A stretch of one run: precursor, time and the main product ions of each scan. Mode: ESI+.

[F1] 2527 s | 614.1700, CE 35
m/e  rel_int
184.1100  0.453
204.8377  0.128
311.2161  0.338
382.3163  0.442
390.2163  0.262
474.3195  0.161
481.1137  0.194
483.2872  0.282
485.4288  0.835
508.5861  0.532
519.8516  0.244
568.2703  0.340
583.4262  0.237
593.4957  0.348
595.3481  0.339
596.7781  0.509
597.4433  1.000
598.7783  0.491

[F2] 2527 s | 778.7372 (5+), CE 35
m/e  rel_int
762.9973  0.195
764.9457  0.201
766.3637  0.410
898.2993  0.302
905.3635  1.000
906.1874  0.237
926.3298  0.191
930.8528  0.244
931.4820  0.193
932.3791  0.327
936.9600  0.447
944.5145  0.242
948.7982  0.619
949.4816  0.511
955.7874  0.389
1868.8956  0.590
1886.0492  0.410
1985.1785  0.231

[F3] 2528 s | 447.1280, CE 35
m/e  rel_int
285.0831  1.000

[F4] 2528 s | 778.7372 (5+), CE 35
m/e  rel_int
742.0986  0.209
759.4197  0.289
762.8909  0.267
764.1381  0.300
766.4830  0.354
898.6362  0.475
901.3005  0.192
905.3823  1.000
906.2513  0.186
926.5407  0.246
931.4624  0.244
932.6437  0.390
937.0632  0.676
941.8906  0.210
948.9243  0.970
956.2440  0.315
1959.6042  0.202
1962.3622  0.882

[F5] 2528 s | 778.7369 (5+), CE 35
m/e  rel_int
759.5148  0.421
764.7802  0.442
766.6210  0.390
898.3151  0.473
905.2769  1.000
906.0586  0.501
927.1146  0.372
931.1204  0.392
932.1463  0.369
937.0594  0.572
944.8821  0.534
948.8752  0.891
949.6360  0.398
951.6044  0.513
955.3801  0.296
956.2002  0.912
1972.3933  0.353
1981.2513  0.715

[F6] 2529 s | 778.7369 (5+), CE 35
m/e  rel_int
759.4348  0.262
760.6345  0.309
764.3489  0.214
765.1606  0.199
766.4421  0.584
898.4507  0.201
901.0711  0.184
904.9384  0.424
905.5886  0.694
922.7183  0.187
927.1919  0.315
931.1089  0.456
932.5052  0.220
936.9714  0.493
941.7221  0.204
944.3306  0.298
948.9517  1.000
955.9383  0.795

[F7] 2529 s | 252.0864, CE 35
m/e  rel_int
87.9451  0.015
115.8484  0.029
133.9744  0.495
205.8969  0.031
234.0762  1.000

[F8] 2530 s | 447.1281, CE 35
m/e  rel_int
285.1201  1.000

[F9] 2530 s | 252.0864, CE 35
m/e  rel_int
87.8899  0.015
134.0358  0.577
206.0079  0.025
234.0138  1.000

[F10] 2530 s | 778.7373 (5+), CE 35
m/e  rel_int
760.0401  0.335
766.5966  0.695
898.1070  0.443
898.9160  0.440
905.4252  0.987
916.6130  0.452
926.9279  0.771
931.0413  0.431
936.8056  0.686
944.5117  0.519
949.0252  0.805
956.0097  0.542
1965.5870  0.777
1973.9221  0.545
1988.8986  1.000
1994.0692  0.639
1995.1658  0.751
1998.5837  0.334

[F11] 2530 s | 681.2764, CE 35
m/e  rel_int
301.1582  0.180
302.1980  0.084
314.0939  0.030
319.1934  0.319
320.1479  0.289
337.1118  0.438
338.1479  0.220
345.0341  0.078
477.9781  0.030
628.1076  0.036
631.1910  0.134
632.1852  0.149
645.1511  0.598
646.2025  1.000
649.1407  0.061
650.2437  0.096
663.1546  0.286
664.2748  0.792

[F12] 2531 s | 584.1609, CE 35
m/e  rel_int
184.0738  0.086
403.1558  0.061
421.1243  0.069
437.3185  0.067
452.1595  0.158
490.3636  0.065
530.3502  0.158
534.8067  0.087
547.1574  0.078
548.3232  0.202
552.8209  0.257
554.9931  0.140
561.2067  0.146
562.2263  0.085
565.7833  0.065
566.5073  1.000
567.5783  0.061
571.1039  0.117

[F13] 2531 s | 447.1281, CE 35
m/e  rel_int
285.0900  1.000

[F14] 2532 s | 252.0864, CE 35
m/e  rel_int
87.8933  0.013
115.9544  0.026
134.0043  0.548
205.9541  0.020
234.0229  1.000

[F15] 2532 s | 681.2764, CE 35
m/e  rel_int
259.2432  0.088
301.1640  0.305
302.2083  0.097
319.1619  0.354
320.2435  0.209
337.1000  0.586
338.2701  0.181
345.0303  0.071
631.1085  0.194
632.0682  0.286
643.8210  0.036
645.1823  0.918
646.2030  1.000
649.2602  0.079
650.2986  0.103
663.1671  0.560
664.2742  0.598
671.5808  0.031

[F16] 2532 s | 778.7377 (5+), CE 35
m/e  rel_int
759.5577  0.091
760.4788  0.106
761.3803  0.087
766.6431  0.173
889.6475  0.131
898.4782  0.148
905.3644  0.307
931.3408  0.200
940.9944  0.078
944.4912  0.168
948.7418  0.160
951.1821  0.112
955.7300  0.229
1936.9906  0.190
1959.3712  0.097
1967.2831  0.646
1991.0858  0.079
1993.5131  1.000

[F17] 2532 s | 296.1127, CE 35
m/e  rel_int
120.0526  0.086
166.0736  0.697
231.9117  0.011
250.0381  0.613
252.0876  0.012
277.9926  1.000

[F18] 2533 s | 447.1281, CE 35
m/e  rel_int
285.1002  0.904
286.0680  1.000

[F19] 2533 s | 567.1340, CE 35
m/e  rel_int
177.2207  0.386
412.2531  0.237
437.2050  0.181
467.9238  0.159
472.4380  0.134
473.2638  0.158
485.4615  0.218
496.1497  0.248
499.4584  0.203
530.4500  0.398
531.1993  0.322
535.4520  0.181
539.2185  0.155
540.3470  0.147
548.1662  0.807
549.0643  1.000
550.3398  0.268
554.6947  0.236

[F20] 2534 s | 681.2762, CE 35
m/e  rel_int
259.1066  0.053
260.1886  0.052
301.1535  0.171
302.1792  0.106
319.0945  0.311
320.3080  0.179
337.1239  0.459
338.1942  0.253
631.1930  0.063
632.2320  0.270
641.0135  0.035
645.1533  0.359
646.3148  1.000
649.2037  0.059
650.2145  0.067
662.6832  0.073
663.4499  0.306
664.2411  0.682

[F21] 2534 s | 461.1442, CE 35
m/e  rel_int
229.0805  0.037
247.1143  0.034
259.1540  0.024
262.9946  0.018
271.0565  0.036
305.1195  0.032
306.9529  0.030
322.2176  0.023
323.1355  0.079
331.1118  0.030
341.1647  0.770
347.1164  0.015
365.1459  1.000
389.1732  0.119
394.9421  0.017
407.1798  0.199
425.2672  0.376
443.1887  0.565

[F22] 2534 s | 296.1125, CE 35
m/e  rel_int
120.0118  0.093
165.9993  0.866
232.0756  0.018
250.1010  0.567
252.1195  0.010
278.0886  1.000

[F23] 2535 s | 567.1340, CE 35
m/e  rel_int
177.1450  0.310
334.3003  0.187
345.0425  0.130
400.9190  0.223
403.8491  0.344
405.3063  0.183
412.9780  0.156
436.4801  0.141
451.3239  0.189
522.4527  0.178
530.1319  0.340
531.1248  0.413
538.3065  0.271
548.2275  1.000
549.2211  0.530
555.4779  0.287
557.3972  0.657
559.7115  0.172

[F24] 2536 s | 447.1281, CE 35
m/e  rel_int
285.1043  1.000
286.1149  0.545

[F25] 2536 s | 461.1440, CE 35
m/e  rel_int
144.8876  0.020
247.1096  0.050
271.1715  0.062
299.0636  0.029
300.9258  0.019
305.0264  0.023
313.1035  0.034
321.1024  0.020
323.0523  0.087
331.2358  0.077
341.1429  0.762
347.0063  0.021
365.0707  1.000
389.2232  0.106
395.2117  0.024
407.0945  0.206
425.1937  0.277
443.2406  0.548

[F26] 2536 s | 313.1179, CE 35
m/e  rel_int
125.9273  1.000
146.1265  0.037
166.1531  0.011
170.0761  0.039
182.0224  0.027
184.0000  0.298
188.0693  0.467
196.1096  0.053
267.2515  0.119
269.0664  0.014
277.0413  0.011
294.2912  0.011
295.2056  0.091

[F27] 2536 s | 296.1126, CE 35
m/e  rel_int
119.9775  0.086
166.0850  0.740
232.1738  0.012
250.0122  0.557
260.1345  0.014
277.9639  1.000

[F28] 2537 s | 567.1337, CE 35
m/e  rel_int
177.0591  0.196
181.1990  0.126
401.4225  0.216
404.2988  0.284
433.0194  0.153
500.3293  0.138
512.2130  0.139
520.5964  0.178
521.6070  0.129
530.1732  0.220
531.3960  0.183
544.9445  0.172
547.0824  0.145
548.4130  1.000
549.2483  0.970
556.3072  0.454
557.9905  0.150
558.5960  0.150

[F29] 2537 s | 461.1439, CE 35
m/e  rel_int
229.0623  0.024
247.1465  0.050
263.0149  0.018
271.0756  0.061
304.9942  0.013
306.8779  0.016
313.2103  0.024
323.1535  0.099
331.0952  0.032
341.1661  0.685
347.1649  0.028
349.1126  0.019
365.1556  1.000
389.1157  0.141
395.1044  0.015
407.1932  0.205
425.1851  0.342
443.1272  0.606

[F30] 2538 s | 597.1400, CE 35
m/e  rel_int
203.0220  0.070
207.1370  0.034
235.1868  0.056
273.9635  0.060
318.0854  0.095
319.1481  0.041
336.0936  0.501
337.2411  0.087
449.2335  0.048
499.1964  0.200
500.1655  0.065
515.8262  0.036
520.8755  0.581
529.7718  0.127
530.3858  0.059
578.5490  1.000
579.3836  0.135
587.4235  0.251

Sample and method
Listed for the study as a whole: food metagenome, blank sample
Acquired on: LTQ-FT (Thermo Fisher Scientific)
This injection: food: Tofu; organism: food metagenome
Dataset: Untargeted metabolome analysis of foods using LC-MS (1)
